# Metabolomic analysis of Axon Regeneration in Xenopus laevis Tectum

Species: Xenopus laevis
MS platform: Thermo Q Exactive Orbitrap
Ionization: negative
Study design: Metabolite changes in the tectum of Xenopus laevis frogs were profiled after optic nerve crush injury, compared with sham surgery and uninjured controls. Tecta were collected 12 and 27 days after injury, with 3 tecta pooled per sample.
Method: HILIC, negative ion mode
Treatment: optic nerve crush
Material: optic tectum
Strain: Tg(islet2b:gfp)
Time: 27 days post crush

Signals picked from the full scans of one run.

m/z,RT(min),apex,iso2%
80.9736,8.37,2.4e4,-
82.9529,8.37,4.6e3,-
789.4757,8.37,1.3e3,-
180.9724,8.46,3.7e4,-
132.8668,8.46,3.0e4,-
208.0643,8.46,2.7e4,-
102.9556,8.46,1.7e4,-
170.9436,8.46,1.2e4,-
82.9707,8.46,1.2e4,-
128.9585,8.46,1.2e4,-
210.0614,8.46,1.1e4,-
238.9316,8.46,7.8e3,-
208.9343,8.46,6.0e3,-
87.7194,8.49,1.7e3,-
92.0058,8.56,9.2e3,-
134.8638,8.58,8.8e3,-
82.9529,8.58,7.6e3,-
128.9585,8.58,7.6e3,-
107.9927,8.58,1.7e3,-
248.9605,8.60,1.6e4,-
316.9481,8.60,5.3e3,-
208.9342,8.60,4.9e3,-
180.9724,8.61,3.7e4,-
208.0643,8.61,2.7e4,-
132.8669,8.61,2.6e4,-
105.0182,8.61,1.9e4,-
170.8701,8.61,1.9e4,-
190.9279,8.61,1.8e4,-
134.8642,8.61,1.5e4,-
158.8459,8.61,1.2e4,-
210.0614,8.61,9.8e3,-
170.9435,8.61,9.3e3,-
174.9554,8.61,6.9e3,-
258.9161,8.61,6.8e3,-
238.9316,8.61,6.5e3,-
136.8621,8.61,5.7e3,-
218.0933,8.61,5.4e3,-
204.9437,8.61,4.4e3,-
93.0067,8.61,4.2e3,-
235.0836,8.61,4.2e3,-
92.9268,8.61,4.1e3,-
248.8871,8.61,4.1e3,-
129.9748,8.61,4.1e3,-
137.0082,8.61,3.9e3,-
196.9465,8.61,3.8e3,-
127.0003,8.61,3.4e3,-
94.9239,8.61,3.1e3,-
119.0339,8.61,3.0e3,-
187.8605,8.61,3.0e3,-
256.0496,8.61,2.9e3,-
326.9037,8.61,2.7e3,-
179.9022,8.61,2.7e3,-
228.9028,8.61,2.6e3,-
230.8997,8.61,2.3e3,-
169.8733,8.61,2.3e3,-
84.9499,8.61,2.3e3,-
194.9882,8.61,2.3e3,-
262.9763,8.61,1.9e3,-
118.9297,8.61,1.7e3,-
286.0812,8.61,1.6e3,-
168.8355,8.61,1.5e3,-
789.4386,8.65,1.3e3,-
162.8383,8.74,3.3e4,-
158.9776,8.74,5.3e3,-
87.7165,8.74,1.9e3,-
208.0643,8.77,7.2e3,-
212.9790,8.77,1.2e3,-
105.0181,8.79,3.8e3,-
93.0067,8.79,1.3e3,-
87.7156,8.84,1.6e3,-
87.7175,8.86,1.5e3,-
160.8412,8.95,2.9e4,-
162.8383,8.95,2.6e4,-
134.8638,9.02,4.1e3,-
208.9343,9.02,3.7e3,-
87.7183,9.02,1.7e3,-
87.7203,9.02,1.3e3,-
180.9724,9.03,2.0e4,-
172.0873,9.03,1.8e4,-
158.9777,9.03,1.3e4,-
208.0643,9.03,1.2e4,-
248.9605,9.03,9.8e3,-
82.9706,9.03,7.6e3,-
316.9481,9.03,3.1e3,-
136.8617,9.03,2.4e3,-
105.0182,9.05,1.9e4,-
92.0058,9.05,1.2e4,-
87.7177,9.05,2.1e3,-
94.9893,9.05,1.7e3,-
789.4550,9.05,1.4e3,-
789.4100,9.10,1.5e3,-
172.0873,9.12,3.8e4,-
180.9724,9.12,2.9e4,-
158.9777,9.12,2.8e4,-
132.8668,9.12,2.0e4,-
190.9279,9.12,1.7e4,-
105.0181,9.12,1.2e4,-
248.9605,9.12,1.1e4,-
128.9585,9.12,1.0e4,-
82.9529,9.12,8.3e3,-
170.9435,9.12,7.2e3,-
127.0002,9.12,6.7e3,-
148.9488,9.12,5.4e3,-
421.2271,9.12,4.9e3,-
262.9762,9.12,1.3e3,-
107.9927,9.14,3.1e3,-
84.9499,9.14,2.9e3,-
87.7132,9.15,1.4e3,-
789.4388,9.26,1.9e3,-
104.9527,9.29,5.1e3,-
107.9927,9.29,2.5e3,-
248.9605,9.31,1.5e4,-
132.8668,9.31,1.1e4,-
137.0082,9.31,4.5e3,-
262.9764,9.31,2.4e3,-
789.4023,9.31,2.0e3,-
218.9342,9.31,1.5e3,-
87.7116,9.31,1.5e3,-
118.9297,9.31,1.4e3,-
190.9280,9.33,3.7e4,8
180.9724,9.33,3.6e4,-
170.8702,9.33,3.5e4,-
105.0182,9.33,3.1e4,-
158.9777,9.33,2.9e4,-
208.0644,9.33,2.7e4,36
172.8672,9.33,2.1e4,-
158.8459,9.33,1.8e4,-
92.0058,9.33,1.4e4,-
180.8990,9.33,1.4e4,-
128.9585,9.33,1.2e4,-
258.9161,9.33,1.1e4,-
189.9310,9.33,9.8e3,-
166.8324,9.33,9.5e3,-
174.9554,9.33,9.2e3,-
204.9437,9.33,9.2e3,-
82.9529,9.33,9.2e3,-
226.9658,9.33,8.1e3,-
136.8621,9.33,7.6e3,-
170.9435,9.33,7.4e3,-
187.8605,9.33,7.0e3,-
146.9377,9.33,7.0e3,-
119.0339,9.33,6.9e3,-
184.8859,9.33,6.9e3,-
218.0932,9.33,6.7e3,-
248.8871,9.33,5.9e3,-
235.0836,9.33,5.6e3,-
126.8800,9.33,5.4e3,-
238.9316,9.33,5.4e3,-
148.9489,9.33,5.2e3,-
93.0067,9.33,5.1e3,-
421.2271,9.33,4.7e3,-
129.9748,9.33,4.3e3,-
186.8830,9.33,4.3e3,-
182.8961,9.33,4.2e3,-
179.9021,9.33,4.2e3,-
174.8643,9.33,3.9e3,-
203.9468,9.33,3.7e3,-
128.8770,9.33,3.6e3,-
257.9191,9.33,3.5e3,-
189.8576,9.33,3.0e3,-
94.9239,9.33,3.0e3,-
194.9882,9.33,2.9e3,-
256.0496,9.33,2.9e3,-
272.9318,9.33,2.9e3,-
172.9406,9.33,2.8e3,-
326.9037,9.33,2.8e3,-
194.9148,9.33,2.7e3,-
188.9326,9.33,2.6e3,-
240.9816,9.33,2.6e3,-
249.9419,9.33,2.5e3,-
96.9589,9.33,2.5e3,-
286.0812,9.33,2.4e3,-
316.8747,9.33,2.4e3,-
140.9851,9.33,2.2e3,-
168.8748,9.33,2.2e3,-
114.9887,9.33,2.1e3,-
228.9028,9.33,2.0e3,-
206.9441,9.33,2.0e3,-
91.0044,9.33,1.9e3,-
188.9712,9.33,1.9e3,-
218.9632,9.33,1.9e3,-
247.8904,9.33,1.7e3,-
146.9651,9.33,1.6e3,-
212.9790,9.33,1.5e3,-
235.9261,9.33,1.5e3,-
135.9700,9.33,1.4e3,-
218.9595,9.33,1.4e3,-
194.9238,9.33,1.4e3,-
148.0065,9.33,1.3e3,-
789.4172,9.35,1.8e3,-
264.9347,9.36,3.0e3,-
221.0527,9.36,2.8e3,-
87.7138,9.36,1.9e3,-
240.9287,9.36,1.9e3,-
306.9195,9.36,1.7e3,-
250.8843,9.36,1.5e3,-
127.0002,9.38,9.2e3,-
316.9482,9.38,7.6e3,-
172.9935,9.38,7.5e3,-
113.9879,9.38,5.1e3,-
